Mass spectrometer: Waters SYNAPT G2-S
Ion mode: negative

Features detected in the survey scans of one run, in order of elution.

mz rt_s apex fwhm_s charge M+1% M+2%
301.162 193 6.7e3 17 - - -
178.050 193 4.2e3 40 - - -
259.026 193 3.4e3 33 - - -
181.086 193 3.2e3 20 - - -
265.103 193 3.2e3 28 - - -
425.099 193 2.7e3 21 - - -
206.081 193 2.6e3 17 - - -
445.164 193 2.6e3 21 - - -
263.101 193 2.6e3 37 - - -
435.085 193 2.5e3 25 - - -
437.101 193 2.3e3 25 - - -
297.041 197 7.3e3 17 - - -
267.132 197 5.8e3 20 1 21 -
463.116 197 5.1e3 24 - - -
341.119 197 4.3e3 25 - - -
321.151 197 3.1e3 25 - - -
393.114 197 2.8e3 28 - - -
381.113 197 2.4e3 20 - - -
201.112 197 2.2e3 20 - - -
439.154 202 5.8e4 12 1 23 -
363.161 202 2.4e4 28 1 18 -
236.091 202 8.5e3 24 - - -
403.154 202 8.5e3 20 1 19 -
441.166 202 7.2e3 15 - - -
495.214 202 6.2e3 20 - - -
507.139 202 3.5e3 12 - - -
285.130 202 3.2e3 15 - - -
369.113 202 3.1e3 20 - - -
275.020 202 2.9e3 12 - - -
303.051 202 2.3e3 20 - - -
383.165 205 7.0e3 33 - - -
431.221 205 6.9e3 25 1 29 -
195.065 205 2.6e3 17 - - -
425.136 205 2.5e3 28 - - -
245.047 209 5.1e4 20 - - -
449.196 209 4.9e3 15 - - -
453.168 209 4.2e3 15 - - -
477.169 209 3.2e3 12 - - -
367.044 209 2.9e3 12 - - -
371.092 209 2.7e3 20 - - -
253.106 209 2.3e3 20 - - -
197.081 213 8.3e4 13 - - -
219.062 213 4.6e4 13 1 11 -
153.092 213 2.4e4 13 - - -
229.016 213 8.3e3 33 - - -
425.175 213 6.7e3 17 1 18 -
385.181 213 5.6e3 28 - - -
208.060 213 3.7e3 12 - - -
191.070 213 3.3e3 28 - - -
385.145 213 3.2e3 17 - - -
287.048 213 3.0e3 20 - - -
135.045 213 2.8e3 12 - - -
411.196 213 2.4e3 24 - - -
269.137 213 2.3e3 25 - - -
179.071 213 2.2e3 17 - - -
269.148 217 1.8e4 24 - - -
387.197 217 1.2e4 12 1 26 -
141.092 217 4.0e3 20 - - -
523.194 217 3.2e3 32 - - -
243.122 222 1.2e4 17 1 13 -
207.062 222 8.6e3 20 - - -
265.103 222 5.0e3 17 - - -
273.005 222 4.8e3 17 - - -
335.071 222 4.7e3 37 - - -
383.092 222 2.5e3 21 - - -
309.039 222 2.5e3 32 - - -
361.145 225 3.9e4 17 1 18 -
383.128 225 1.1e4 17 1 17 -
193.049 225 9.5e3 17 - - -
367.099 225 8.0e3 17 - - -
343.135 225 5.9e3 17 1 20 -
399.160 225 5.3e3 37 1 22 -
401.175 225 4.9e3 17 - - -
381.113 225 3.8e3 17 - - -
463.080 225 3.8e3 28 - - -
253.104 225 2.6e3 20 - - -
405.169 225 2.2e3 25 - - -
459.142 230 5.0e4 12 1 20 4
385.162 230 3.5e4 20 1 18 6
481.123 230 2.0e4 12 - - -
325.088 230 1.4e4 15 - - -
445.198 230 6.6e3 20 - - -
283.115 230 5.5e3 15 - - -
447.215 230 4.8e3 23 - - -
222.972 230 3.8e3 12 - - -
393.074 230 3.3e3 20 - - -
549.107 230 2.3e3 20 - - -
549.144 230 2.2e3 15 - - -
263.087 233 4.7e3 20 - - -
453.131 233 3.7e3 20 1 25 17
197.117 233 3.3e3 28 - - -
289.162 233 2.8e3 37 - - -
377.138 233 2.6e3 17 - - -
449.194 233 2.4e3 17 - - -
359.128 237 5.5e4 15 1 16 -
183.101 237 3.2e4 15 - - -
175.023 237 2.4e4 15 1 8 -
427.114 237 1.4e4 15 - - -
457.126 237 9.2e3 15 1 21 -
245.137 237 4.1e3 20 - - -
479.107 237 3.4e3 20 - - -
473.121 237 2.6e3 25 - - -
495.100 237 2.5e3 15 - - -
217.015 242 8.9e4 25 1 8 4
425.137 242 1.5e4 15 - - -
137.060 242 8.6e3 25 - - -
273.041 242 5.3e3 20 - - -
261.041 242 2.3e3 15 - - -
231.031 245 9.0e3 12 - - -
383.165 245 8.1e3 20 - - -
401.175 245 5.5e3 28 - - -
343.134 245 3.1e3 21 - - -
451.150 245 2.3e3 28 - - -
265.105 250 1.2e4 17 - - -
241.106 250 6.9e3 17 1 10 -
297.040 250 2.8e3 13 - - -
187.096 253 3.2e4 12 1 10 -
209.078 253 1.7e4 12 - - -
532.139 253 1.1e4 17 1 30 7
125.097 253 6.5e3 12 - - -
447.179 253 6.3e3 17 - - -
525.224 253 3.9e3 32 - - -
481.235 253 3.4e3 15 1 22 -
554.120 253 3.4e3 17 1 26 -
437.102 253 2.8e3 23 - - -
277.064 253 2.7e3 17 - - -
485.158 258 6.5e4 24 1 23 -
507.140 258 1.4e4 15 - - -
396.106 258 1.1e4 15 1 21 -
259.026 258 6.5e3 12 - - -
427.191 258 4.8e3 15 - - -
321.152 258 2.2e3 25 - - -
370.128 262 3.9e3 12 - - -
507.199 262 3.7e3 20 - - -
411.196 262 2.9e3 32 1 39 -
431.185 262 2.5e3 73 - - -
389.086 265 9.5e3 12 - - -
373.146 265 5.3e3 20 - - -
183.102 265 5.3e3 20 - - -
153.092 265 3.8e3 28 - - -
427.116 265 3.2e3 25 - - -
455.184 265 3.0e3 20 - - -
364.045 265 2.4e3 28 - - -
449.195 265 2.3e3 24 1 25 -
269.148 270 9.2e5 13 1 12 1
337.134 270 3.7e4 17 - - -
251.138 270 1.6e4 13 - - -
398.122 270 1.6e4 13 1 27 -
145.061 270 1.3e4 17 - - -
127.051 270 8.6e3 13 - - -
389.139 270 4.5e3 17 - - -
405.119 270 3.4e3 17 - - -
345.151 274 4.6e6 17 1 17 2
713.285 274 5.2e5 24 - - -
413.136 274 3.7e4 17 - - -
637.282 274 3.3e4 13 - - -
715.290 274 3.3e4 20 - - -
445.073 274 1.7e4 25 1 28 -
368.075 274 1.3e4 17 - - -
361.145 274 7.4e3 17 - - -
327.141 274 5.6e3 28 - - -
285.131 274 4.4e3 17 - - -
231.031 274 4.3e3 12 - - -
465.100 274 4.1e3 25 - - -
444.064 274 3.0e3 12 - - -
375.160 274 2.9e3 20 - - -
405.170 278 3.7e4 17 - - -
385.181 278 1.1e4 17 1 27 -
201.021 278 9.8e3 13 - - -
427.151 278 5.8e3 17 - - -
445.200 278 3.3e3 17 1 34 -
495.214 278 2.5e3 21 - - -
383.147 282 1.1e4 28 - - -
425.138 282 7.6e3 13 - - -
217.016 282 6.7e3 17 - - -
385.142 282 5.3e3 20 1 19 -
425.175 282 3.4e3 17 - - -
372.107 287 3.7e3 23 - - -
269.136 287 3.5e3 20 1 16 -
345.151 290 1.6e6 12 1 13 2
713.284 290 1.2e5 20 - - -
413.136 290 9.3e4 12 1 14 3
389.085 290 5.6e4 12 1 16 -
781.270 290 1.3e4 20 1 38 -
481.121 290 9.8e3 17 1 18 -
411.066 290 6.1e3 12 - - -
429.188 290 5.7e3 12 - - -
444.065 290 5.4e3 17 - - -
509.229 290 4.9e3 25 - - -
849.255 290 4.9e3 33 - - -
383.165 290 4.6e3 15 - - -
433.106 290 4.5e3 17 - - -
549.108 290 3.9e3 12 1 20 -
429.102 290 3.2e3 20 - - -
403.107 290 3.0e3 28 - - -
490.069 290 2.8e3 25 - - -
393.234 294 2.8e3 15 - - -
338.066 298 1.7e4 13 - - -
225.075 298 1.3e4 21 - - -
543.271 298 8.2e3 13 - - -
199.096 298 3.6e3 20 - - -
398.121 302 1.5e4 20 1 24 -
385.181 302 7.3e3 25 1 26 -
387.160 302 6.6e3 28 1 20 5
513.225 302 2.6e3 20 1 25 -
145.930 302 2.4e3 101 - - -
425.175 307 1.4e4 13 1 26 -
433.201 307 8.4e3 16 1 24 -
229.016 307 4.7e3 25 - - -
493.160 307 3.0e3 21 - - -
477.096 310 4.7e5 16 1 19 3
499.077 310 9.6e4 20 1 20 4
243.122 310 1.9e4 16 1 13 -
567.062 310 1.2e4 20 1 28 -
199.133 310 9.6e3 12 - - -
455.147 310 9.5e3 16 - - -
301.068 310 8.2e3 20 1 17 -
265.103 310 7.9e3 16 1 13 -
361.146 310 5.9e3 16 1 14 -
635.047 310 5.0e3 20 - - -
576.010 310 4.2e3 20 - - -
515.050 310 3.7e3 20 - - -
577.017 310 3.4e3 25 - - -
263.127 310 2.5e3 20 - - -
561.045 310 2.5e3 20 - - -
174.955 318 4.1e3 65 - - -
407.186 318 2.2e3 16 - - -
342.097 322 2.1e4 12 1 16 -
437.102 322 1.5e4 12 - - -
285.040 322 2.2e3 20 - - -
383.164 326 7.3e3 13 - - -
484.119 326 6.0e3 16 - - -
405.169 326 5.4e3 16 - - -
273.167 326 4.5e3 16 1 13 -
112.985 326 3.6e3 33 - - -
199.096 330 1.6e4 16 1 13 -
221.077 330 1.0e4 16 1 8 -
409.179 330 9.7e3 25 - - -
365.191 330 5.7e3 12 - - -
203.127 330 3.3e3 12 - - -
495.213 330 2.4e3 20 - - -
274.108 330 2.3e3 16 - - -
541.253 335 4.0e3 25 - - -
451.115 335 3.9e3 25 - - -
445.180 335 3.7e3 21 - - -
219.064 335 3.4e3 20 - - -
185.117 335 3.3e3 21 - - -
439.152 338 1.4e5 13 1 19 -
339.103 338 1.2e5 21 - - -
543.269 338 3.9e4 16 - - -
473.136 338 3.8e4 13 1 21 5
461.133 338 3.1e4 13 1 20 -
407.088 338 2.1e4 13 - - -
529.117 338 3.9e3 25 - - -
243.031 343 2.1e5 12 1 9 -
377.175 343 5.1e3 15 - - -
148.052 343 5.0e3 15 - - -
155.107 343 4.1e3 43 - - -
437.099 343 3.9e3 25 - - -
383.165 346 1.9e4 17 1 22 -
213.021 346 1.1e4 20 - - -
401.139 346 7.0e3 17 1 15 -
385.181 346 3.4e3 45 - - -
451.151 346 2.8e3 17 - - -
353.082 346 2.7e3 24 - - -
347.166 350 2.1e4 12 - - -
427.154 350 1.3e4 24 - - -
473.230 350 5.5e3 25 - - -
449.136 350 3.6e3 37 - - -
408.105 350 3.5e3 15 - - -
243.122 355 7.2e3 25 - - -
396.106 355 6.1e3 20 1 25 -
265.104 355 3.4e3 12 - - -
373.085 355 2.9e3 32 - - -
541.255 358 1.2e5 32 - - -
345.151 358 3.8e4 22 1 17 -
450.169 358 3.0e4 22 - - -
199.096 358 2.3e4 25 - - -
609.241 358 1.1e4 12 1 35 -
449.195 358 6.1e3 20 - - -
413.136 358 4.3e3 20 1 25 -
245.137 358 2.5e3 33 - - -
445.200 363 7.1e4 22 1 19 -
387.160 363 3.3e4 17 1 20 -
317.120 363 1.9e4 20 - - -
361.145 363 1.2e4 17 - - -
183.102 363 9.3e3 22 - - -
543.262 363 8.8e3 24 - - -
409.142 363 6.4e3 17 - - -
443.185 363 5.2e3 25 - - -
269.173 363 4.4e3 25 - - -
281.101 363 4.1e3 22 - - -
429.130 363 2.5e3 25 - - -
223.132 363 2.2e3 20 - - -
452.185 367 4.1e5 25 - - -
383.148 367 8.6e4 12 - - -
503.183 367 7.9e4 24 1 25 -
474.166 367 4.8e4 17 - - -
439.153 367 4.3e4 13 1 21 -
411.196 367 4.3e4 17 1 21 -
201.112 367 3.6e4 17 - - -
431.221 367 3.5e4 17 1 21 4
411.159 367 7.1e3 25 1 23 -
509.230 367 6.4e3 25 - - -
385.144 367 5.3e3 20 1 21 -
479.181 367 4.5e3 20 - - -
507.139 367 4.3e3 13 - - -
475.211 367 3.7e3 20 - - -
407.186 367 3.3e3 17 - - -
139.113 367 3.1e3 17 - - -
425.138 367 3.1e3 20 - - -
455.148 367 3.0e3 17 - - -
403.155 367 3.0e3 29 - - -
409.180 367 2.7e3 34 - - -
185.117 367 2.6e3 24 - - -
461.136 367 2.6e3 37 - - -
499.207 367 2.6e3 32 - - -
431.185 371 2.4e4 15 1 24 -
507.200 371 1.0e4 17 - - -
537.224 371 9.8e3 20 1 29 -
223.094 371 9.7e3 15 - - -
179.107 371 5.6e3 15 - - -
387.196 371 4.5e3 15 - - -
497.230 371 3.4e3 24 - - -
246.073 371 3.1e3 29 2 37 -
462.169 375 6.1e4 12 1 22 -
464.184 375 4.9e4 25 - - -
509.266 375 1.5e4 17 - - -
267.121 375 7.2e3 17 - - -
447.215 375 6.1e3 17 - - -
505.256 375 5.0e3 17 - - -
253.142 375 4.3e3 17 - - -
548.297 375 3.5e3 20 - - -
459.146 375 3.2e3 24 - - -
357.151 375 2.6e3 29 - - -
433.201 378 1.8e5 12 1 18 -
213.112 378 8.6e4 16 - - -
525.261 378 4.6e4 12 1 28 -
165.979 378 4.1e4 12 - - -
455.182 378 2.6e4 16 1 21 -
235.094 378 1.9e4 16 - - -
583.301 378 9.2e3 20 - - -
483.251 378 8.3e3 20 - - -
425.175 378 7.8e3 16 1 24 -
448.154 378 7.2e3 25 - - -
593.245 378 4.0e3 12 - - -
162.022 378 2.8e3 29 - - -
229.143 378 2.5e3 29 - - -
539.240 383 3.7e5 17 1 24 -
352.082 383 3.4e5 13 1 15 -
272.127 383 6.3e4 13 1 17 -
387.161 383 2.0e4 17 - - -
511.246 383 1.3e4 17 1 28 -
427.155 383 3.3e3 29 - - -
510.232 383 2.6e3 25 - - -
371.166 383 2.3e3 29 - - -
405.170 383 2.3e3 24 - - -
377.213 383 2.3e3 25 - - -
295.163 383 2.2e3 29 - - -
481.236 387 3.5e5 13 1 22 -
341.120 387 1.1e5 17 1 14 -
366.097 387 3.6e4 12 1 19 -
165.092 387 3.1e4 17 - - -
409.105 387 2.2e4 17 - - -
549.222 387 1.6e4 20 - - -
453.169 387 7.2e3 22 1 27 -
273.168 387 5.8e3 34 - - -
707.237 387 5.1e3 22 - - -
291.120 387 4.7e3 32 - - -
359.167 387 3.6e3 22 - - -
257.137 387 3.2e3 13 - - -
233.078 387 2.6e3 42 - - -
283.163 387 2.6e3 25 - - -
311.147 387 2.4e3 32 - - -
225.111 392 1.5e4 17 - - -
429.169 392 1.0e4 17 - - -
477.205 392 5.2e3 20 - - -
523.209 392 4.7e3 34 - - -
220.097 392 4.7e3 17 - - -
624.326 392 3.6e3 17 - - -
469.163 392 3.6e3 29 - - -
247.093 392 3.4e3 22 - - -
463.247 392 3.2e3 20 - - -
417.170 392 3.0e3 17 - - -
425.138 392 2.7e3 20 - - -
327.213 392 2.3e3 20 - - -
343.135 395 3.2e5 13 1 14 -
479.220 395 2.6e5 17 - - -
327.141 395 9.8e4 13 - - -
175.024 395 6.7e4 20 1 5 -
389.175 395 6.1e4 17 1 16 -
113.024 395 5.7e4 20 1 4 -
709.253 395 5.0e4 17 - - -
411.196 395 4.3e4 17 1 21 -
411.120 395 4.2e4 17 1 19 -
167.107 395 4.1e4 17 1 11 -
429.206 395 1.4e4 29 1 25 -
443.185 395 1.4e4 17 1 36 -
413.175 395 8.8e3 34 1 24 -
547.206 395 8.8e3 17 - - -
